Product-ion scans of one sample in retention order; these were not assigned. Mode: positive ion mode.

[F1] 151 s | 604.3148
501.372:100 457.349:92 533.281:49 550.387:41 604.312:37 377.094:15 184.074:12 503.227:10 503.245:8 520.269:7 321.033:6 433.145:5 119.087:4

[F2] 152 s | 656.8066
581.245:100 637.307:83 525.182:42 639.312:23 337.026:16 393.089:15 469.119:11 640.312:9 583.246:8 654.327:6

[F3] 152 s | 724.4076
724.409:100 675.263:29 659.288:26 88.114:19

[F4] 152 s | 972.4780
637.305:100 654.331:43 638.312:23 972.478:16 581.243:14 724.412:10 738.423:8 655.335:7

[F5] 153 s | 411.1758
195.123:100 391.340:70 408.371:38 411.170:13 133.086:8 177.113:5 285.224:5

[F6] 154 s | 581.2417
531.275:100 581.242:66 119.087:15 525.176:11 263.128:9 397.205:8 133.065:6 411.181:6

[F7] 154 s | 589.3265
589.326:100 581.244:49 531.273:37 59.064:26 525.178:11 337.025:5 393.088:4 397.202:3 469.120:2 411.179:2

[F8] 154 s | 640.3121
589.326:100 581.242:37 640.314:28 531.273:25 584.251:9 525.180:7

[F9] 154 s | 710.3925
589.327:100 640.311:54 710.396:37 581.242:28 584.250:21 531.275:21 74.099:9 525.179:7 583.251:6 528.187:5

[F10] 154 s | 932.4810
637.304:100 654.330:72 589.327:36 710.395:23 640.313:19 581.242:18 932.481:13 531.270:8 584.251:8

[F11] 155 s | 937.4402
637.305:100 654.332:45 937.439:45 659.286:38 301.141:21 589.322:15 581.240:13 710.393:8 932.485:7 640.314:7

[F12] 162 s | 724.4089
724.409:100 659.287:23 88.114:17 682.358:9 637.302:1

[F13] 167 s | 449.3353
449.342:100 59.063:50

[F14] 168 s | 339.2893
59.064:100 303.142:94 303.158:62 60.083:40 292.986:30 303.287:17 69.076:16 60.066:15 114.965:15 139.075:14 121.104:13 109.101:12 57.036:12 150.029:10 137.130:9 97.098:8 83.084:7 135.124:5

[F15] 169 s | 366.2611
88.113:100 358.296:73 298.274:12 366.264:11 358.369:10 341.096:4

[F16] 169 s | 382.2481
379.282:100 358.296:45 366.264:15 358.369:8 382.243:6 298.269:5 279.093:4 250.082:4

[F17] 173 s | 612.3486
612.346:100 74.098:5 553.255:4 595.466:4 595.344:3 505.069:2 475.020:1 59.064:1 577.452:1 539.258:1 311.291:1 133.086:1 334.270:1 595.532:1 371.228:1 554.259:1 487.063:1 177.115:1 287.261:1 595.388:1

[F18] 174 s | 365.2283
149.024:100 335.123:50 273.173:44 335.244:12 335.178:10 59.064:8 335.288:6 191.069:4 181.089:4

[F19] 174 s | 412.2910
311.294:100 370.369:96 335.129:46 273.169:46 149.026:31 335.279:22 59.064:21 395.253:20 370.274:15 370.331:14 412.295:14 365.130:12 59.051:10 377.335:9 365.265:9 365.290:9 88.115:9 137.134:9 87.047:9 320.295:8 370.306:7 365.162:7 335.199:7 123.119:6 335.253:6 181.087:6 370.180:6 365.245:6

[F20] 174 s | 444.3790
311.295:100 59.064:98 370.374:94 444.376:42 412.291:34 273.176:30 365.139:27 395.268:25 149.024:24 335.126:23 365.322:22 365.270:16 335.219:15 412.391:14 377.342:13 376.320:13 273.223:11 370.315:11 427.373:10 365.122:10 365.233:10 412.257:7 181.118:6 353.354:6 335.264:6 412.330:5 395.353:5 377.226:4

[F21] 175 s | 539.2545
539.252:100 159.080:56 370.368:18 311.293:18 444.376:14 175.015:12 231.078:11 483.188:9 412.292:9 335.123:8 131.087:7 273.172:7 395.343:6 253.122:6 395.277:5 107.051:4 131.052:4 133.067:4 444.299:3 370.276:3 353.328:3 144.054:3 353.299:3 320.299:2 522.308:2 145.063:2 371.159:2

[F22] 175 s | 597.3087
597.306:100 539.255:59 59.063:27 159.081:21 175.016:6 483.187:5 231.079:5 370.369:5 412.290:3 253.126:3 311.290:3 444.376:2 311.304:2

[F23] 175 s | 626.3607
597.306:100 626.357:67 539.257:36 88.113:22 159.081:5 311.297:4 455.139:4 483.197:4 370.364:4

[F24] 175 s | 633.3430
597.303:100 626.357:92 539.257:29

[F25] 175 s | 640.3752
626.357:100 597.309:98 539.257:33 640.374:18 633.363:18 633.331:12 633.405:8 483.202:6 626.433:5 412.317:4 102.126:4

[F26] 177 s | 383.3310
301.142:100 383.334:30 149.024:26 205.087:6 313.148:5

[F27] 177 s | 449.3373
301.142:100 383.330:66 59.063:49 415.220:16 399.334:15 415.282:14 205.089:12 399.257:11 449.339:10 399.209:7 149.027:7 415.316:7 276.257:5 313.144:5

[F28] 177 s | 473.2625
301.142:100 383.331:59 59.063:44 473.266:32 399.251:27 415.218:27 449.353:16 88.113:13 449.321:12 399.336:12 415.279:9 381.336:8 449.271:7 299.164:6 415.335:5

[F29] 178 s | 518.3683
159.065:100 301.139:66 381.296:65 473.264:64 383.327:55 518.370:43 478.390:31 449.352:31 441.327:22 415.269:19 501.351:15 265.252:13 441.349:12 473.407:12 415.223:11 460.229:11 399.239:11 473.349:10 399.302:9 478.297:8 279.145:7 415.193:6 399.326:6 473.443:5 404.261:5

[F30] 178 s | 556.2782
159.066:100 381.301:94 539.259:76 301.145:56 518.371:40 473.256:35 383.330:35 441.325:28 556.273:18 478.387:17 449.353:17 473.336:14 399.334:11 415.228:10 501.336:10 415.324:10 371.238:9 175.019:8 177.116:8 371.222:8 415.281:8 133.086:7 415.204:7 539.410:7 135.120:6 483.374:6 231.083:6 223.063:6

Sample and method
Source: Mus musculus
Material: retinal tissue
Method: QTOF positive mode
Sex: male
Time: 1 year old
Study: Metabolomics Workbench ST000681 - GNPS - Retinal tissue knockout to study efflux of cholesterol (AGCA1/G1 double KO - TY and LysM cre)
Keywords: Metabolomics Workbench, ST000681, MS analysis
Accession: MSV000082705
